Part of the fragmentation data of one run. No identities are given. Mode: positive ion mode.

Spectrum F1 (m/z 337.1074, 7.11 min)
195.119 : 648 / 278.241 : 807 / 289.212 : 550 / 321.096 : 562 / 321.272 : 599 / 335.157 : 391 / 335.181 : 1014 / 335.207 : 355 / 335.255 : 611 / 337.103 : 10000.

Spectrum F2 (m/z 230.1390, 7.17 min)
171.998 : 268 / 230.139 : 10000.

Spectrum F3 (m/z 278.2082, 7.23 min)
107.082 : 1299 / 166.087 : 1206 / 204.086 : 390 / 233.125 : 1002 / 278.210 : 10000.

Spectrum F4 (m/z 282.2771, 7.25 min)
93.070 : 7881 / 95.079 : 3814 / 97.102 : 10000 / 123.120 : 4490 / 151.111 : 3728 / 156.142 : 1695 / 164.936 : 5253 / 170.162 : 8641 / 191.174 : 2966 / 193.138 : 5423 / 198.871 : 4660 / 198.907 : 1695 / 243.221 : 3221 / 247.244 : 4320 / 265.254 : 8641.

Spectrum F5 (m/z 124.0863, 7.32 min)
123.094 : 902 / 123.964 : 1334 / 124.033 : 123 / 124.088 : 10000.

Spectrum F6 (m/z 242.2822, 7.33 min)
77.041 : 589 / 83.052 : 461 / 113.132 : 491 / 127.150 : 363 / 129.092 : 551 / 224.110 : 498 / 242.282 : 10000.

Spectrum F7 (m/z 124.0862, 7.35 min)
121.413 : 237 / 124.086 : 10000.

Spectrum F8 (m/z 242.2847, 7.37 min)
97.068 : 10000 / 223.201 : 7061.

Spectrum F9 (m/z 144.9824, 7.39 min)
103.954 : 1085 / 121.965 : 5942 / 122.971 : 281 / 131.961 : 1514 / 144.981 : 10000.

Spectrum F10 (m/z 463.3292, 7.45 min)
164.927 : 564 / 171.137 : 10000 / 172.143 : 1208 / 223.059 : 846 / 251.131 : 493 / 267.115 : 383 / 276.046 : 242 / 277.140 : 352 / 353.982 : 846 / 403.302 : 1097.

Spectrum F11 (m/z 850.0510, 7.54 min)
212.898 : 741 / 228.909 : 707 / 234.957 : 525 / 246.918 : 753 / 248.918 : 673 / 319.923 : 1208 / 340.919 : 638 / 357.942 : 627 / 431.938 : 741 / 461.998 : 684 / 563.953 : 1140 / 568.656 : 650 / 635.965 : 536 / 657.000 : 638 / 675.983 : 1631 / 807.999 : 10000 / 808.999 : 2612 / 850.047 : 7729.

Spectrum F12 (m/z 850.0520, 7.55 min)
227.918 : 741 / 228.907 : 586 / 237.961 : 377 / 248.922 : 391 / 278.986 : 552 / 370.949 : 357 / 411.947 : 640 / 523.946 : 1024 / 543.969 : 714 / 635.949 : 451 / 675.996 : 1057 / 677.975 : 417 / 695.994 : 653 / 769.125 : 525 / 807.998 : 10000 / 809.008 : 2222 / 809.994 : 370 / 850.049 : 4443.

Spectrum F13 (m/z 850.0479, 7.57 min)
175.987 : 500 / 212.913 : 500 / 245.942 : 541 / 247.048 : 525 / 259.977 : 615 / 268.921 : 574 / 308.956 : 591 / 315.937 : 533 / 346.966 : 509 / 391.929 : 533 / 431.945 : 697 / 452.948 : 517 / 513.287 : 583 / 563.970 : 763 / 675.984 : 525 / 808.006 : 10000 / 809.003 : 1288 / 850.052 : 4373.

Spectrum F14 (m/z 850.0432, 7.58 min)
241.121 : 584 / 245.942 : 906 / 248.900 : 613 / 267.020 : 643 / 292.936 : 555 / 299.929 : 662 / 300.935 : 643 / 340.938 : 623 / 523.959 : 555 / 537.790 : 750 / 545.958 : 555 / 551.996 : 672 / 566.936 : 555 / 675.974 : 1841 / 757.340 : 574 / 808.002 : 10000 / 809.004 : 1724 / 850.045 : 4343.

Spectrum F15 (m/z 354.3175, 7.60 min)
95.053 : 1010 / 96.920 : 1010 / 111.046 : 2058 / 113.062 : 1282 / 181.088 : 1282 / 230.137 : 1476 / 235.054 : 932 / 284.920 : 932 / 293.135 : 777 / 295.278 : 1282 / 313.205 : 952 / 313.293 : 971 / 314.304 : 1185 / 331.303 : 5767 / 332.313 : 1398 / 350.317 : 1670 / 352.353 : 854 / 354.316 : 10000.

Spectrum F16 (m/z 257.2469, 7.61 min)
95.087 : 9443 / 97.105 : 10000 / 155.140 : 8890 / 173.162 : 6804 / 177.155 : 5137 / 215.084 : 8055.

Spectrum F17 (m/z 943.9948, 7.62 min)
214.019 : 695 / 377.058 : 1597 / 480.861 : 660 / 539.080 : 1632 / 573.246 : 1666 / 689.667 : 2084 / 829.329 : 868 / 943.988 : 10000.

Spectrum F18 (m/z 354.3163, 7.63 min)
80.950 : 1753 / 118.076 : 891 / 135.987 : 517 / 195.068 : 948 / 295.279 : 2299 / 313.289 : 3879 / 331.300 : 5806 / 332.302 : 3562 / 333.713 : 661 / 336.313 : 1350 / 354.316 : 10000.

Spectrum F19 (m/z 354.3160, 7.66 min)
99.065 : 3159 / 131.087 : 3679 / 217.890 : 2311 / 218.958 : 2642 / 226.953 : 2595 / 240.855 : 2830 / 297.129 : 1604 / 307.066 : 519 / 311.277 : 2311 / 313.287 : 4341 / 314.292 : 755 / 331.301 : 7690 / 332.304 : 2737 / 333.291 : 1698 / 354.317 : 10000.

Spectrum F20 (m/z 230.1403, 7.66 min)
213.209 : 2673 / 230.143 : 10000.

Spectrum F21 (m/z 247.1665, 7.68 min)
124.086 : 10000 / 124.134 : 306 / 148.084 : 1157 / 165.116 : 1616 / 177.126 : 721 / 206.146 : 2074.

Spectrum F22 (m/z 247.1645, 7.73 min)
124.086 : 10000 / 124.131 : 229 / 125.093 : 883 / 148.086 : 1320 / 165.116 : 1461 / 170.094 : 872 / 205.969 : 643 / 206.135 : 196 / 231.123 : 414.

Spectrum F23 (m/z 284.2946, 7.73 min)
88.071 : 847 / 111.116 : 682 / 135.115 : 741 / 228.244 : 471 / 231.859 : 482 / 248.247 : 659 / 248.984 : 435 / 284.291 : 10000.

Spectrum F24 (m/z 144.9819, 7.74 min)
103.954 : 964 / 104.957 : 124 / 121.966 : 9512 / 122.969 : 228 / 123.920 : 116 / 123.965 : 196 / 131.958 : 1166 / 144.981 : 10000.

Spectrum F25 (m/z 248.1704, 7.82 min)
124.087 : 10000 / 206.136 : 1497 / 207.057 : 1707.

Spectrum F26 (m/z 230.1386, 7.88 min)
103.427 : 574 / 230.136 : 10000.

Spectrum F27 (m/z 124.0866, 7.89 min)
123.965 : 2600 / 124.037 : 831 / 124.087 : 10000 / 124.140 : 119.

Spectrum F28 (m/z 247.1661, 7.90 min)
124.084 : 10000 / 189.109 : 1372 / 205.130 : 769 / 229.100 : 1081 / 231.142 : 353 / 245.099 : 1705 / 247.163 : 5674.

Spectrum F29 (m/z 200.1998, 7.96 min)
177.965 : 1053 / 200.202 : 10000.

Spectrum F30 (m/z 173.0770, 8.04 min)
131.930 : 3306 / 173.079 : 10000.

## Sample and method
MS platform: maXis
Study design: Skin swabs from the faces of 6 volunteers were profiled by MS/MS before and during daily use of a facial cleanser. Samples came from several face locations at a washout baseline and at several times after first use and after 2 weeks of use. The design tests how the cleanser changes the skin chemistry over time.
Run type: blank
Dataset: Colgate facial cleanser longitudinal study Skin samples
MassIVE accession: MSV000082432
